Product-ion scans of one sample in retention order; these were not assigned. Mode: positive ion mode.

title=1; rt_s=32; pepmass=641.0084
m/z,int
181.054,27
267.908,26
275.080,28
373.986,42
405.229,24
446.929,30
460.976,26
473.054,32
499.596,31
538.013,54
579.827,35
602.023,100
603.035,28
633.160,26

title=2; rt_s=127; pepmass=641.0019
m/z,int
251.935,49
268.092,65
296.897,60
301.075,55
304.974,53
339.044,42
467.043,45
512.923,44
528.107,42
581.780,42
602.852,42
622.017,64
624.266,44
640.996,100

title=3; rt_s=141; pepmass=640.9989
m/z,int
141.083,29
215.137,25
216.136,28
326.054,28
390.974,25
411.976,33
438.890,28
494.526,26
508.013,28
518.006,27
522.917,25
540.948,29
562.553,30
641.003,100

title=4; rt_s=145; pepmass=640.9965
m/z,int
201.118,82
262.986,59
313.941,59
322.942,62
329.969,77
375.112,59
391.314,59
391.408,69
392.094,69
418.078,77
427.128,100
551.512,67
579.851,62
602.015,72

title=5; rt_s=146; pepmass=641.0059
m/z,int
205.977,65
268.975,59
319.137,100
341.087,56
382.999,62
417.067,76
417.510,68
431.453,65
457.250,71
500.920,94
529.634,59
602.025,65
603.007,62
638.987,85

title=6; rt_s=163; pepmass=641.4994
m/z,int
176.891,92
249.910,86
315.947,69
341.014,61
416.065,86
423.053,61
435.064,58
455.451,58
463.075,58
558.023,64
589.998,92
622.025,100
633.257,67
638.162,67

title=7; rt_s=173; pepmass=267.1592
m/z,int
85.065,9
89.061,7
101.017,11
109.066,9
153.093,7
157.021,7
158.975,7
178.156,9
202.961,8
219.997,7
231.136,7
241.932,11
250.108,12
267.156,100

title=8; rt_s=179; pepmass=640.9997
m/z,int
83.020,50
223.035,54
238.107,63
275.844,50
355.013,50
364.952,54
373.089,65
387.101,79
387.934,60
432.975,48
506.558,65
533.051,60
619.963,50
641.008,100

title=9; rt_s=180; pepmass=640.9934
m/z,int
202.034,25
271.926,36
351.194,32
372.989,32
468.405,35
486.025,36
490.926,43
536.063,40
539.997,37
542.010,27
548.031,29
557.070,31
568.286,36
641.000,100

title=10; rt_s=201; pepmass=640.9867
m/z,int
209.875,65
238.906,77
294.954,80
371.007,62
480.898,60
486.895,98
495.878,60
512.513,67
531.512,60
550.033,70
583.049,60
601.991,62
602.062,100
630.854,62

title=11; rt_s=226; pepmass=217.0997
m/z,int
109.099,48
128.984,40
149.003,45
153.021,41
157.048,47
161.059,48
185.066,52
185.112,40
193.003,100

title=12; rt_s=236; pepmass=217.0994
m/z,int
128.986,31
133.924,35
140.038,63
146.992,31
161.058,44
165.002,42
181.001,62
183.014,87
191.052,44
193.003,100
196.044,42
200.101,31
211.007,40

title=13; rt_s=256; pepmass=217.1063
m/z,int
84.960,9
142.019,9
146.996,10
153.936,8
163.029,8
165.010,7
166.056,11
181.042,12
183.022,9
193.006,18
199.184,9
203.056,8
211.011,7
217.105,100

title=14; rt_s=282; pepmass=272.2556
m/z,int
80.939,63
129.030,59
140.989,70
147.118,74
184.966,74
216.974,70
246.055,63
251.999,67
254.244,100

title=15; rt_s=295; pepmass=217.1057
m/z,int
111.115,5
128.983,7
131.001,8
143.038,10
183.024,6
195.011,5
200.069,8
207.115,14
209.039,5
217.104,100

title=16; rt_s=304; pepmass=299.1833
m/z,int
81.072,7
150.135,9
169.982,7
193.120,16
205.059,9
239.017,8
245.993,8
249.015,11
270.101,9
277.011,11
280.039,10
287.071,8
294.965,7
299.186,100

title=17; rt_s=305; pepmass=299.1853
m/z,int
109.100,61
151.972,72
163.070,58
173.037,67
211.020,78
229.098,53
235.989,100
253.181,56
266.104,97
277.112,56
283.153,81
288.049,78
297.164,78
297.302,81

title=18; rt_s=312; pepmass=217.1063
m/z,int
136.101,10
150.028,5
173.091,7
175.959,7
193.000,14
193.990,5
195.984,10
206.999,7
217.103,100

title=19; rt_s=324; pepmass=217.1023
m/z,int
87.045,8
139.109,4
146.999,7
152.975,4
172.020,6
177.012,6
188.025,7
193.001,11
205.041,5
213.053,9
217.104,100

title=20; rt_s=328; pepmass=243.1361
m/z,int
95.087,9
97.065,6
128.938,6
129.053,9
161.012,6
174.102,10
185.100,8
209.153,8
210.120,5
223.017,7
243.135,100

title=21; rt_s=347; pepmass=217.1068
m/z,int
146.064,6
166.000,7
174.806,5
194.964,7
198.112,13
217.103,100

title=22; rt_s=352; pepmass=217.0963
m/z,int
128.979,76
131.929,48
146.995,48
169.991,48
177.104,52
181.157,100
183.026,85
193.005,67
199.064,58

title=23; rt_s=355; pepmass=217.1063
m/z,int
119.003,79
151.938,79
152.016,100
153.031,63
171.032,63
188.059,89
189.961,45
193.001,71

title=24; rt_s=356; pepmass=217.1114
m/z,int
100.986,55
123.038,45
143.082,50
175.975,100
192.996,43

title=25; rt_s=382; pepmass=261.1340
m/z,int
84.043,29
96.950,100
189.909,19
209.117,22
212.998,35
226.098,35
227.989,41
254.996,23
259.068,20

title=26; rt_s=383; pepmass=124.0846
m/z,int
93.042,6
100.950,6
102.971,7
124.087,100

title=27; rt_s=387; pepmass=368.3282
m/z,int
113.071,54
114.072,8
130.098,71
168.859,12
212.076,12
261.118,7
269.943,7
286.926,9
286.989,6
320.713,10
355.058,10
366.195,8
366.293,9
368.329,100

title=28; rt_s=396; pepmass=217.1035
m/z,int
95.082,11
109.040,7
143.003,11
159.972,5
181.094,10
183.022,7
217.105,100

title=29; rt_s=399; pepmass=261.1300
m/z,int
119.078,8
175.024,8
185.080,9
188.069,8
204.109,5
221.086,8
252.161,11
261.133,100

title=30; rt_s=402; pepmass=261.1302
m/z,int
99.082,5
136.010,7
165.005,6
188.010,7
198.860,4
261.131,100

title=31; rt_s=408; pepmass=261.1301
m/z,int
155.003,5
162.066,6
216.069,6
219.127,9
240.001,8
261.132,100

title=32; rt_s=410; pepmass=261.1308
m/z,int
172.992,5
202.963,7
203.069,6
219.042,9
225.013,6
261.132,100

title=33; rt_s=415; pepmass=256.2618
m/z,int
80.950,8
120.005,5
147.004,10
160.038,8
236.059,5
239.133,7
256.264,100

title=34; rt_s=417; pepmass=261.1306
m/z,int
156.060,5
175.078,7
175.115,12
201.855,10
213.069,10
243.106,9
261.131,100

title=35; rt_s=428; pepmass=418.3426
m/z,int
155.011,4
179.033,5
181.086,3
221.079,4
253.988,4
315.078,4
375.170,6
416.262,4
418.339,100

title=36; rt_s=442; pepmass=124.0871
m/z,int
114.962,5
124.087,100

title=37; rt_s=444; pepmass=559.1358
m/z,int
159.091,44
215.027,42
229.075,49
251.969,51
282.278,96
284.101,69
301.053,53
313.121,73
338.150,44
372.103,100
373.092,49
376.104,49
556.355,53
557.028,53

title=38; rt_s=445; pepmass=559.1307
m/z,int
91.057,3
208.058,3
223.061,5
225.044,3
226.037,7
268.988,4
287.016,3
295.083,3
358.082,4
372.107,4
373.094,11
374.100,8
405.221,3
559.129,100

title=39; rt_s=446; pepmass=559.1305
m/z,int
85.031,5
181.091,4
209.076,4
282.286,6
299.061,5
315.099,4
325.899,4
357.069,6
371.102,7
372.084,5
373.093,6
374.103,9
464.790,4
559.133,100

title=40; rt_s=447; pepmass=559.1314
m/z,int
113.072,4
170.018,3
238.171,3
239.084,3
281.297,3
282.283,3
283.289,5
301.058,3
311.273,3
353.356,3
371.101,7
373.103,5
457.254,3
559.132,100

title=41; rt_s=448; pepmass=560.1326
m/z,int
123.054,10
133.079,10
185.017,12
198.870,8
281.288,8
282.280,25
345.031,10
359.062,10
375.105,12
377.111,9
431.234,8
502.965,9
558.328,9
560.127,100

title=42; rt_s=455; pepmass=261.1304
m/z,int
183.086,11
206.971,6
219.019,6
225.132,4
259.117,7
261.130,100

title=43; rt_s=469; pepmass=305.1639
m/z,int
133.989,78
233.068,100
303.162,67

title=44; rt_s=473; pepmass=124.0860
m/z,int
79.056,5
83.060,15
124.086,100

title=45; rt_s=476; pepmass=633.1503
m/z,int
167.058,3
218.031,3
225.043,4
279.957,3
298.081,4
300.063,6
357.064,7
371.097,4
372.090,3
373.101,10
374.079,3
447.122,4
631.570,3
633.150,100

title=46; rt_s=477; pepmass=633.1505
m/z,int
223.064,2
224.061,3
225.035,5
225.066,3
226.050,4
227.040,3
267.005,2
281.051,2
300.069,3
372.106,6
373.092,6
374.092,3
631.570,3
633.151,100

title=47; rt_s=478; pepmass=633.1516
m/z,int
177.115,5
223.066,5
226.044,8
227.038,7
227.809,8
267.007,5
357.067,8
371.101,6
373.097,6
374.098,8
374.122,5
631.446,5
631.603,8
633.149,100

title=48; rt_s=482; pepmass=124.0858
m/z,int
83.058,2
107.059,2
112.043,3
124.087,100

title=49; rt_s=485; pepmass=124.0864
m/z,int
123.091,17
124.086,100

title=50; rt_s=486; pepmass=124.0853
m/z,int
123.092,15
124.039,5
124.086,100

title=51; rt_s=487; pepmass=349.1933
m/z,int
103.985,83
159.955,63
204.062,67
226.864,70
292.164,57
303.141,100

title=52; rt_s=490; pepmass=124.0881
m/z,int
106.063,4
124.087,100

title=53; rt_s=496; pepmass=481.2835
m/z,int
123.043,10
135.003,7
225.133,6
235.094,6
252.139,6
281.137,7
335.037,7
376.285,5
415.929,6
436.824,6
442.853,7
478.371,8
479.499,7
481.288,100

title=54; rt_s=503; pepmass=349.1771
m/z,int
95.049,67
133.085,100
167.029,81
189.877,67
211.163,78
282.276,78
342.341,96
347.036,78
347.194,63

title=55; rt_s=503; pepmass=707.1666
m/z,int
190.916,9
195.175,8
223.061,8
285.004,8
301.046,9
372.093,10
373.099,11
445.114,11
446.138,9
447.116,12
469.333,8
704.631,8
705.646,8
707.175,100

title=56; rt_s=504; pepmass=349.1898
m/z,int
113.024,9
148.084,8
217.060,7
275.081,7
333.207,7
347.169,5
347.191,8
349.186,100

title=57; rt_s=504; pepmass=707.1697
m/z,int
225.042,5
285.012,9
300.054,4
351.253,4
355.072,5
356.067,6
373.100,10
429.086,7
431.089,3
447.115,7
507.459,4
704.614,5
705.609,4
707.169,100

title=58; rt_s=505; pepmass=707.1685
m/z,int
75.045,3
113.053,4
223.059,4
299.054,5
357.066,7
371.102,4
373.102,8
429.094,3
431.092,5
545.018,4
644.007,4
703.651,4
704.618,12
707.169,100

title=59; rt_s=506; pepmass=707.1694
m/z,int
285.004,9
287.016,7
299.059,6
346.790,5
371.100,9
373.083,6
373.122,5
374.101,6
511.942,7
529.059,5
704.220,5
704.464,6
704.612,13
707.167,100

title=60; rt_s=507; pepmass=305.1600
m/z,int
223.134,3
262.836,4
262.902,4
301.827,4
303.144,10
305.158,100

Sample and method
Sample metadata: a blank or control run
